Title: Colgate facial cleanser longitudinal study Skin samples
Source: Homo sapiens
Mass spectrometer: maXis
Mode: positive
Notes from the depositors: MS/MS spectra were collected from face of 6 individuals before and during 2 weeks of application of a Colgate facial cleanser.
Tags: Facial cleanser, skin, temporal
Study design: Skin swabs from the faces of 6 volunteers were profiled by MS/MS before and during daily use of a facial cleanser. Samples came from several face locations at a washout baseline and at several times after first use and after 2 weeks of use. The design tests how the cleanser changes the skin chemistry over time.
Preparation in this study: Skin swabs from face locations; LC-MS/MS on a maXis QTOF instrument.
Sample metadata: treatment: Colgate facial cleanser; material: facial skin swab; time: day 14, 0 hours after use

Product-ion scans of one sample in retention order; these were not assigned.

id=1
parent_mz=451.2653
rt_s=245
451.2647(999)
449.2553(468)
309.1707(290)
336.1884(192)
265.1011(183)
121.1014(181)
221.1367(150)
251.1278(142)
291.1571(140)
161.1343(132)
109.0627(119)
335.1830(119)
377.1811(119)
257.1081(117)
133.0967(115)
167.0666(113)
205.1259(111)
433.2247(111)

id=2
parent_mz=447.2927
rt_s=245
447.2877(999)
391.2057(130)
445.2532(127)
238.0799(123)
248.1549(123)
426.2436(123)
133.0903(109)
155.1058(109)
265.1411(109)
311.0848(107)
169.1187(105)
413.2075(100)
166.0703(98)
318.1346(89)
369.2404(89)
410.1753(86)
429.1199(78)
445.2104(78)

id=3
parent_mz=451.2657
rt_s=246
451.2654(999)
335.1820(282)
449.2377(195)
251.1232(176)
153.0898(156)
215.1501(143)
386.1331(135)
310.1658(117)
426.1385(109)
133.0819(107)
177.1172(103)
393.2245(103)
255.1663(92)
448.3027(90)
349.1787(86)
169.0885(84)
263.1228(84)
291.1536(79)

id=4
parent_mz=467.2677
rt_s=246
467.2693(999)
251.1238(341)
465.2379(261)
450.2631(209)
449.2742(188)
450.2925(179)
354.2367(174)
293.2100(165)
252.1315(146)
221.1391(143)
149.0950(141)
261.0768(139)
222.1287(129)
223.0929(125)
185.1164(122)
251.1462(118)
131.0694(115)
281.1751(110)

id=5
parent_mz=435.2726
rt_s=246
435.2716(999)
163.1138(158)
397.1589(156)
110.0633(152)
248.1087(152)
386.2403(135)
264.1238(127)
177.0519(123)
195.0786(104)
433.2626(102)
334.0505(94)
251.1222(92)
257.1845(84)
394.8604(76)
237.1574(74)
244.2073(66)
319.1463(66)
193.0835(65)

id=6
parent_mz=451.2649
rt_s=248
337.2015(999)
449.2482(867)
165.0962(797)
406.3087(712)
449.3106(565)
318.2056(542)
391.2198(542)
336.1732(472)
228.1610(449)
90.0619(434)
309.1672(426)
400.2704(403)
251.1237(395)
186.1350(379)
417.2696(379)
447.9557(364)
139.0452(356)
377.2090(341)

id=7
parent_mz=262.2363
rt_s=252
214.2211(999)
189.1167(573)
205.1245(496)
245.1172(496)
225.1475(387)
186.0117(294)

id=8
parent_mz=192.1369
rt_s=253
192.1368(999)
120.0503(372)

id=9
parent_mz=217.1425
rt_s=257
107.0845(999)
125.0957(665)
171.1370(405)
135.0656(265)
189.1112(265)
157.0994(194)

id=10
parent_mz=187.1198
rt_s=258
187.1237(999)
95.0922(128)
127.1080(49)

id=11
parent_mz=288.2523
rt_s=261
252.2295(999)
288.2498(852)
253.2394(455)
222.2239(174)
270.2431(171)
170.0490(158)
250.2174(158)
111.1183(147)
234.2263(142)
251.2255(114)
273.1733(114)
219.1439(101)
234.2073(82)
252.8772(71)
251.2016(60)
253.8957(60)

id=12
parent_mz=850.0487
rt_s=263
808.0037(999)
850.0506(547)
809.0031(324)
675.9837(198)
469.9832(145)
299.9310(137)
177.0561(120)
451.9495(118)
543.9587(112)
175.0753(110)
809.9985(109)
337.9315(101)
99.0433(85)
459.1237(85)
677.9772(84)
97.0645(83)
807.9312(83)
724.4479(81)

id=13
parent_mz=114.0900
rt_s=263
114.0906(999)
90.9459(109)

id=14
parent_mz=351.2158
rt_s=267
349.1956(999)
238.1099(782)
304.2043(686)
178.0957(674)
295.0850(542)
311.3281(506)
311.1837(494)
327.0422(494)
279.1354(409)
285.3107(397)
260.1378(385)
299.2244(385)
303.1809(361)
212.0995(265)

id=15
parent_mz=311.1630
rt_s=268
311.1589(999)
162.9677(151)
139.0967(139)
132.0727(127)
170.1147(116)
249.1886(114)
185.0264(108)
209.1147(106)
179.1412(102)
267.1331(100)
250.7985(98)
233.2417(96)
97.1020(90)
215.1778(86)
309.1570(84)
251.2382(78)
293.1708(72)
294.1424(37)

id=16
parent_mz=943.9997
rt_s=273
943.9957(999)
407.2492(179)
219.1436(172)
323.1359(170)
249.0729(165)
343.1650(165)
223.1055(161)
276.1559(152)
266.1472(150)
562.1689(148)
201.0475(143)
535.2957(143)
600.1728(143)
169.0915(141)
417.2098(141)
227.1062(139)
367.2236(139)
229.1203(137)

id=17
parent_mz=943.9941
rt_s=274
943.9988(999)
359.2227(201)
126.0604(144)
107.0832(139)
99.0425(131)
353.0293(128)
681.2444(128)
269.1765(126)
340.2022(121)
193.0826(119)
525.2993(119)
587.3138(115)
237.1279(113)
389.1226(106)
851.2999(106)
449.2521(104)
153.0899(97)
820.1654(97)

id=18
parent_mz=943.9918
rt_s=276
943.9903(999)
181.0979(261)
307.1919(249)
365.2719(213)
211.1259(183)
96.0904(180)
131.0872(180)
231.0789(165)
403.0192(165)
340.1248(155)
202.0770(145)
200.1116(137)
245.1178(137)
366.1220(137)
261.1192(134)
279.1644(132)
123.0858(129)
278.0875(129)

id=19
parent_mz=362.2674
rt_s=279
240.2294(999)
307.2654(291)
292.1804(261)
353.2572(247)
196.0533(234)
355.2705(234)
200.0312(217)
357.2728(210)
262.2035(207)
347.3062(183)
280.1799(180)
309.2284(173)
296.1950(142)
301.1529(142)
241.2395(139)
239.8145(68)
353.1709(68)
311.0557(51)

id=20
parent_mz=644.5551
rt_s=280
240.2327(999)
343.2970(575)
344.2980(218)
241.2349(109)
266.2484(69)
95.0870(57)
175.0953(51)
201.1107(48)
367.2554(46)
325.2161(45)
303.2741(41)
345.3014(40)
366.2935(40)
641.3503(39)
292.1199(36)
628.2881(36)
552.3610(34)
373.2433(33)

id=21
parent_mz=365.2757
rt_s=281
365.2723(999)
363.2559(159)
262.2140(153)
196.0802(151)
126.0524(144)
240.2331(131)
307.1286(125)
269.1445(112)
307.2004(108)
272.1162(88)
275.1521(80)
363.1665(71)
269.2037(62)
343.1443(56)
262.1823(54)

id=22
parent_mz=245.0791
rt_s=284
227.1653(999)
185.0763(888)
234.9652(680)
243.1900(555)

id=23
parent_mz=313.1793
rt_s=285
313.1835(999)
269.1891(106)
97.0969(70)
279.1491(66)
221.0531(65)
253.1841(63)
252.1986(54)
279.1944(34)

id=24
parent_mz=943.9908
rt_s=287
943.9924(999)
203.1341(212)
83.0515(197)
336.0380(174)
285.2076(156)
413.0955(151)
355.2025(148)
333.0179(143)
918.8909(140)
211.0980(130)
351.0886(130)
449.2585(130)
620.3158(128)
384.1103(125)
293.1535(123)
882.5120(123)
626.3894(120)
131.0478(118)

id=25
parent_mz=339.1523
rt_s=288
198.9928(999)
180.9820(735)
339.1570(544)
109.1001(300)
251.2465(198)
301.2253(193)
217.0003(180)
99.0072(175)
251.1982(172)
199.9985(162)
111.1190(154)
289.1861(149)
125.0960(128)
245.0588(128)
319.1830(123)
300.1549(105)
179.0656(103)
310.2434(95)

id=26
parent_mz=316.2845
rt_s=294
280.2619(999)
316.2884(677)
298.2776(562)
281.2667(445)
149.0619(313)
197.1854(237)
278.2399(149)
250.2484(146)
99.0455(128)
95.0876(123)
241.2014(118)
173.1141(106)
109.1076(104)
299.2919(100)
220.1411(96)
275.2024(95)
189.1601(93)
111.1160(92)

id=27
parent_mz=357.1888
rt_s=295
357.1891(999)
254.2512(701)
341.2524(522)
114.0502(186)
203.0452(166)
95.0493(157)
252.2106(157)
311.1811(130)
183.1688(114)
297.1846(114)
159.0744(112)
95.0825(90)
299.2077(90)
319.2245(78)
202.1364(67)
254.7941(43)

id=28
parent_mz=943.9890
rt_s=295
943.9957(999)
316.2848(174)
177.0752(168)
338.1555(148)
316.1235(118)
398.1471(118)
757.3723(118)
179.0390(114)
618.3309(114)
152.0631(101)
375.0827(101)
271.1461(94)
419.2973(92)
533.2347(92)
906.4915(92)
454.1747(90)
941.5002(90)
217.1133(89)

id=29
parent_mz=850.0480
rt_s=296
807.9995(999)
850.0446(291)
809.0026(137)
675.9832(110)
299.9306(67)
563.9719(64)
472.9426(56)
366.9900(50)
206.1086(48)
173.1366(47)
470.9413(46)
289.1790(44)
502.2149(44)
655.9689(44)
316.2735(42)
247.9356(42)
338.2881(42)
297.9317(41)

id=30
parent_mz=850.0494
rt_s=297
808.0007(999)
850.0397(439)
809.0039(190)
451.9578(152)
543.9640(149)
675.9827(149)
431.9621(69)
635.9637(61)
237.1645(53)
319.9406(53)
247.9318(52)
175.9902(50)
655.9799(50)
325.2264(47)
183.1040(46)
563.9677(46)
809.9945(46)
234.9318(45)

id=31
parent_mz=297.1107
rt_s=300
297.1135(999)
163.1515(487)
280.2628(180)
255.2329(173)
281.2663(151)
281.2019(133)
254.1808(130)
239.2298(61)
220.1041(54)

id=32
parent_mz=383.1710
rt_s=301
225.0086(999)
243.0190(596)
145.0463(190)
143.0352(143)
227.0100(113)
226.0108(95)
146.0536(89)
381.2642(81)
187.1090(77)
97.0678(77)
337.2952(72)
105.0371(69)
249.0909(69)
348.1853(65)
283.1992(64)
149.0523(60)
135.0386(55)
241.1239(55)

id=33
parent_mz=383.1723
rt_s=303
225.0075(999)
381.2148(405)
291.0035(275)
104.0668(271)
381.2422(268)
147.1180(246)
277.1120(246)
331.1245(246)
99.1137(235)
243.0101(203)
188.9538(188)
178.1332(185)
365.1738(181)
363.2153(174)
106.0395(166)
171.0084(159)
367.1071(159)
340.2752(141)

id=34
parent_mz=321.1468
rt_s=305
321.1479(999)
303.2250(386)
319.3028(307)
223.1064(200)
192.1015(170)
207.1039(161)
302.2255(152)
243.1650(146)
297.1690(143)
303.2631(137)
319.1300(131)
305.1784(106)
127.1408(97)
319.1855(94)
253.1081(55)

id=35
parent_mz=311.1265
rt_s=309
311.1231(999)
175.1141(284)
142.9356(244)
147.0677(214)
183.1358(211)
267.1616(201)
293.2250(201)
111.0793(198)
183.1749(188)
137.0581(168)
217.1586(168)
161.1331(165)
287.0670(165)
274.2449(162)
112.1175(152)
135.0775(122)
291.1786(122)
185.0140(109)

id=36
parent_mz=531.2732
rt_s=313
119.0844(999)
133.0641(426)
531.2740(255)
118.0822(208)
235.1494(170)
263.1332(143)
264.1387(127)
478.2341(126)
447.2871(110)
412.1839(103)
215.1080(92)
387.2905(92)
135.0816(84)
251.2093(83)
415.2070(78)
303.2393(73)
285.0581(67)
497.3939(64)

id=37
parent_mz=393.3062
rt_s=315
393.3041(999)
268.2627(291)
335.3071(262)
291.2582(161)
290.2467(115)
126.0459(109)
375.2785(104)
391.2951(102)
306.0193(100)
355.0342(99)
167.1084(95)
272.1416(77)
353.0500(76)
262.2094(74)
349.1234(66)
391.1784(61)
336.2720(58)
190.9578(49)

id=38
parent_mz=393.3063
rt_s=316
335.3045(999)
290.2431(975)
268.2679(496)
179.1787(485)
391.2912(371)
299.2393(335)
328.2271(263)
244.1821(245)
291.2531(227)
336.3103(221)
377.2710(191)
329.2744(126)

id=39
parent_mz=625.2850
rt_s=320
625.2847(999)
527.3162(828)
445.3116(773)
622.0292(538)
446.3111(236)
623.0232(184)
545.3408(145)
528.3314(104)
546.3403(81)
540.0055(79)
158.0994(71)
290.9332(71)
421.2710(66)
248.9695(64)
277.1523(64)
214.9265(63)
250.2473(63)
276.1964(63)

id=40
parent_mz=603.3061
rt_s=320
225.0034(999)
423.3314(829)
229.2145(610)
603.2987(481)
239.1512(414)
313.0599(318)
379.3081(313)
273.2418(239)
206.9957(237)
143.0340(221)
133.0831(207)
145.0494(207)
362.8760(193)
308.2010(189)
173.0207(177)
230.2269(170)
359.0748(163)
227.1183(161)

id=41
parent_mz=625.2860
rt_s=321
625.2911(999)
527.3144(783)
445.3144(714)
622.0306(694)
545.3305(219)
446.3142(124)
623.0275(118)
528.3273(115)
158.0793(77)
171.1126(72)
285.1297(71)
363.2092(68)
469.3326(67)
529.3152(66)
382.1598(65)
347.1791(64)
207.9823(62)
352.1954(60)

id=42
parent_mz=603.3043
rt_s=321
229.2163(999)
225.0054(859)
423.3294(617)
206.9919(440)
273.2397(385)
357.0901(382)
284.1773(318)
99.0415(287)
283.1744(254)
199.1088(244)
203.1007(244)
313.0624(244)
275.1095(229)
325.2569(226)
603.3114(226)
239.1305(202)
117.0903(199)
145.0488(195)

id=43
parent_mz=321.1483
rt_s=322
321.1465(999)
301.2201(944)
302.2316(284)
260.2081(151)
169.0976(146)
137.1319(140)
93.0709(131)
249.1486(122)
125.1391(114)
205.0964(109)
261.1808(107)
305.2417(107)
319.2173(96)
319.2979(90)
277.2177(83)
291.1930(70)

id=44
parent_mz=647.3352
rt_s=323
225.0069(999)
467.3618(480)
507.1736(457)
206.9978(396)
229.2151(378)
423.3313(272)
185.1781(257)
145.0475(249)
357.0797(236)
419.1169(221)
313.0544(208)
179.0013(193)
231.0993(182)
603.3046(177)
644.3825(177)
177.1097(175)
89.0585(172)
194.1057(172)

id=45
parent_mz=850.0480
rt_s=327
807.9991(999)
850.0412(353)
809.0114(217)
675.9884(177)
319.9306(100)
563.9791(87)
246.9240(85)
227.9306(85)
523.9550(57)
299.9222(52)
236.9595(52)
245.9348(40)
543.9714(40)
228.9149(38)
359.9399(36)
216.9550(34)
809.9994(31)
232.9185(31)

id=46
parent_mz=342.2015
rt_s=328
107.0683(999)
261.2409(562)
326.3058(200)
299.1753(127)
262.2418(117)
163.0718(108)
156.1856(95)
308.2991(95)
325.2366(91)
195.1405(89)
307.1851(82)
227.0569(74)
108.0740(69)
105.0308(66)
175.1113(62)
308.1567(59)
323.2553(59)
305.2125(58)

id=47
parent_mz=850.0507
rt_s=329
807.9989(999)
850.0506(426)
675.9791(275)
809.0062(142)
319.9329(88)
563.9738(68)
451.9555(59)
543.9589(57)
431.9456(47)
748.4633(41)
331.1359(39)
245.9481(36)
523.9545(36)
236.9639(35)
583.9756(34)
388.9846(33)
297.9479(33)
245.9285(32)

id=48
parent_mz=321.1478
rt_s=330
321.1499(999)
273.1641(121)
289.1228(116)
241.1938(95)
171.1345(84)
241.1218(81)
191.1674(78)
272.1749(76)
287.1612(70)
274.2528(67)
172.9389(62)
299.1723(44)
265.2407(33)

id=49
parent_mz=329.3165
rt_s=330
268.2600(999)
329.3199(520)
269.2655(171)
312.2434(140)
231.1781(138)
249.1836(136)
191.1743(134)
270.2721(132)
93.0678(126)
272.2251(112)
295.2347(102)
311.1667(102)
96.0875(98)
311.1398(98)
167.1058(96)
281.1606(96)
226.2250(88)
263.1964(86)

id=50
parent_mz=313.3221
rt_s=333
268.2585(999)
313.3259(686)
277.2253(219)
269.2655(212)
112.0740(179)
299.0586(145)
295.2231(136)
297.2059(103)
100.0838(94)
296.2224(94)
197.0588(90)
167.1005(74)
294.2184(72)
253.2117(69)
181.1216(64)
311.2342(64)
211.1995(57)
182.0413(55)

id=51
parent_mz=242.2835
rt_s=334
242.2816(999)
205.1937(157)
97.0986(155)
189.1653(153)
201.1972(115)
225.1920(63)

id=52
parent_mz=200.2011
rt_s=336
200.2009(999)
181.1601(34)

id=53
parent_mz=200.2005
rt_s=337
200.2021(999)
111.1185(49)

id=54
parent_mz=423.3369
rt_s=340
320.2956(999)
283.1774(313)
423.3374(281)
177.1104(178)
321.3023(156)
199.1673(141)
89.0628(115)
265.1604(65)
224.1233(59)
133.0859(58)
335.2594(48)
322.3154(46)
179.1211(45)
135.0997(44)
338.2388(40)
407.2699(40)
201.1638(39)
99.0413(38)

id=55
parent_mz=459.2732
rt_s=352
319.2842(999)
320.2878(223)
363.3107(199)
133.0847(169)
380.3259(112)
151.0984(86)
370.1645(64)
229.1657(63)
364.3088(61)
195.1231(56)
369.1586(53)
95.0840(51)
425.3040(47)
423.3473(46)
118.0880(40)
399.2445(37)
156.9205(36)
265.1636(36)

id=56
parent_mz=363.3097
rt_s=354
363.3139(999)
195.1238(289)
89.0624(261)
133.0853(161)
177.1160(101)
201.1703(57)
245.1504(52)
169.1996(49)
107.0729(48)
113.1318(41)
134.0927(41)
320.2867(34)

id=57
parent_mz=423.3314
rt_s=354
423.3266(999)
341.2645(920)
133.0853(283)
283.1690(244)
377.2895(188)
177.1087(182)
204.1430(177)
361.1892(168)
376.2876(166)
305.2113(154)
229.2219(140)
265.1568(140)
342.2749(118)
317.1760(109)
373.2950(109)
285.1843(107)
86.0388(51)
201.8389(51)

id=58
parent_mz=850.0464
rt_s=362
808.0047(999)
850.0509(519)
809.0247(152)
675.9874(119)
531.2642(118)
808.9940(94)
543.9521(75)
655.9672(66)
523.9502(63)
810.0145(63)
429.3187(50)
525.2429(49)
319.9355(44)
411.9406(42)
532.2484(41)
451.9580(39)
299.9322(36)
391.9352(36)

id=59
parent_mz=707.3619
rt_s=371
707.3652(999)
587.4141(88)
365.1376(41)
627.4713(25)
588.4194(23)
605.4252(19)
606.4291(18)
607.4341(15)
628.4816(11)
257.2431(8)
627.4063(7)
283.1196(7)
309.1365(6)
629.4697(6)
133.0884(5)

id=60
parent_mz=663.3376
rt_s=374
663.3384(999)
583.4450(977)
543.3965(204)
584.4493(183)
544.3837(107)
89.0589(105)
257.2423(105)
133.0892(89)
111.1204(84)
265.1702(80)
134.0882(78)
337.2446(73)
165.1352(70)
661.4410(69)
177.1148(65)
113.1268(62)
161.1181(58)
221.1478(58)

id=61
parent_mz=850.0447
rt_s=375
807.9994(999)
850.0528(329)
675.9808(115)
543.9669(101)
809.0023(92)
319.9358(46)
563.9628(37)
353.2291(33)
451.9606(32)
277.9329(32)
366.9902(32)
429.9405(31)
339.9356(31)
562.9670(31)
460.9826(30)
523.9744(30)
229.9214(29)
360.9488(29)

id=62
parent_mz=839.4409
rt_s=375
839.4421(999)
719.4861(100)
738.5082(78)
760.5591(57)
739.5020(54)
721.5074(50)
720.4881(46)
737.4886(36)
837.0413(29)
836.0472(27)
759.5544(26)
321.1678(25)
167.1075(24)
235.1975(24)
559.3668(22)
740.5153(22)
178.1181(21)
650.4645(21)

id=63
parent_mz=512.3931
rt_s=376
312.2951(999)
133.0886(832)
255.2354(500)
103.0345(484)
171.1163(449)
432.2809(368)
493.3645(363)
140.1207(353)
497.4142(343)
363.3180(338)
451.0101(328)
109.1034(298)
379.2545(293)
85.1011(287)
398.2517(287)
256.2308(267)
123.1205(262)
468.1506(262)

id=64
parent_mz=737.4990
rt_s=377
737.5002(999)
734.5449(40)
679.4743(35)
317.2530(30)
295.1516(26)
131.0731(25)
227.1313(23)
89.0588(23)
422.1662(23)
235.0544(23)
95.0728(22)
143.1013(22)
503.1022(22)
225.1666(21)
567.3285(21)
733.4447(21)
427.2432(20)
350.1880(20)

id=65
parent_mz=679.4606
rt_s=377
679.4599(999)
677.3945(97)
311.2675(79)
369.2367(63)
123.0427(61)
347.2333(61)
451.2148(55)
349.1609(52)
676.4097(52)
397.1900(46)
637.4010(46)
658.4052(43)
349.1868(43)
599.3781(42)
183.0491(40)
243.2878(40)
268.2515(40)
275.2328(40)

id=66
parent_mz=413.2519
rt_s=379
413.2487(999)
333.2994(154)
151.0938(31)
334.2988(24)
356.2553(14)
89.0585(13)
271.2610(12)
133.0811(11)
169.1123(10)
309.2706(8)
335.2996(8)
394.3187(8)
231.0804(8)
128.1001(6)
283.1592(6)
328.1840(6)
355.2389(5)
411.3477(5)

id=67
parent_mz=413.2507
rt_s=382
413.2516(999)
104.0671(84)
133.0910(78)
355.2759(69)
105.0717(64)
93.0691(62)
394.3007(57)
353.1731(48)
396.3422(46)
227.1322(45)
353.2603(42)
287.1383(36)
231.0789(31)
411.0803(29)
337.1305(29)
354.2816(26)
396.2892(24)
312.2823(19)

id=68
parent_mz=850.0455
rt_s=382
807.9971(999)
850.0388(295)
808.9977(222)
675.9847(146)
236.9610(79)
543.9716(74)
563.9782(67)
635.9660(57)
655.9727(53)
227.9321(53)
656.9737(52)
583.9835(47)
245.9344(46)
471.9560(45)
810.0097(44)
676.9639(44)
328.9652(38)
399.3069(38)

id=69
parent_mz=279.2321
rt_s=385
177.1269(999)
219.2124(963)
107.0835(951)
203.0873(916)
261.2169(856)
149.1339(797)
167.1069(761)
141.0952(737)
277.2146(701)
123.1140(678)
195.1424(678)
200.1015(642)
245.2265(642)
235.1472(595)
179.0882(488)
263.2289(476)
95.0840(392)
262.2235(297)

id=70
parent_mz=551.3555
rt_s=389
551.3585(999)
548.3504(88)
147.1102(73)
260.1618(71)
91.0530(68)
251.1481(64)
465.2519(63)
549.3126(62)
217.1279(60)
313.1864(55)
357.1484(55)
322.2351(50)
334.1689(50)
253.1656(49)
215.1678(47)
267.9919(46)
327.2484(46)
221.1491(45)

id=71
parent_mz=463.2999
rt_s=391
463.3040(999)
283.1773(235)
403.2589(75)
89.0640(67)
90.0609(64)
461.3548(54)
287.1412(51)
315.2933(51)
177.1156(49)
445.3276(49)
427.2820(43)
257.2284(41)
99.1125(40)
271.2627(39)
401.2234(39)
375.2008(36)
443.3470(30)
461.2903(25)

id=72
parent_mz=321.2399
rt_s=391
321.2388(999)
319.2213(209)
96.0446(155)
187.1411(66)
261.0487(62)
125.1305(60)
192.1391(60)
119.0860(57)
134.1018(52)
229.2104(52)
259.1982(49)
271.1657(48)
277.2235(48)
305.2489(43)
285.2260(41)
185.0594(37)
299.1333(34)
217.1316(32)

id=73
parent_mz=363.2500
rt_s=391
363.2489(999)
195.1254(115)
361.2108(64)
321.2766(60)
91.0587(56)
125.0826(56)
361.2640(55)
283.1915(54)
301.2626(53)
282.2514(48)
285.2411(48)
299.1090(48)
333.1477(48)
277.1402(44)
303.2270(40)
281.2471(35)
167.0156(33)
361.3398(31)

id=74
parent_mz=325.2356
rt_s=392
325.2340(999)
293.2143(166)
294.2140(78)
323.2477(76)
175.1144(53)
303.1807(50)
107.0875(45)
161.1293(45)
295.2202(42)
91.0528(42)
237.0512(39)
267.2387(39)
105.0687(38)
275.2002(38)
323.1216(35)
267.2686(31)
197.1285(31)
96.0393(30)
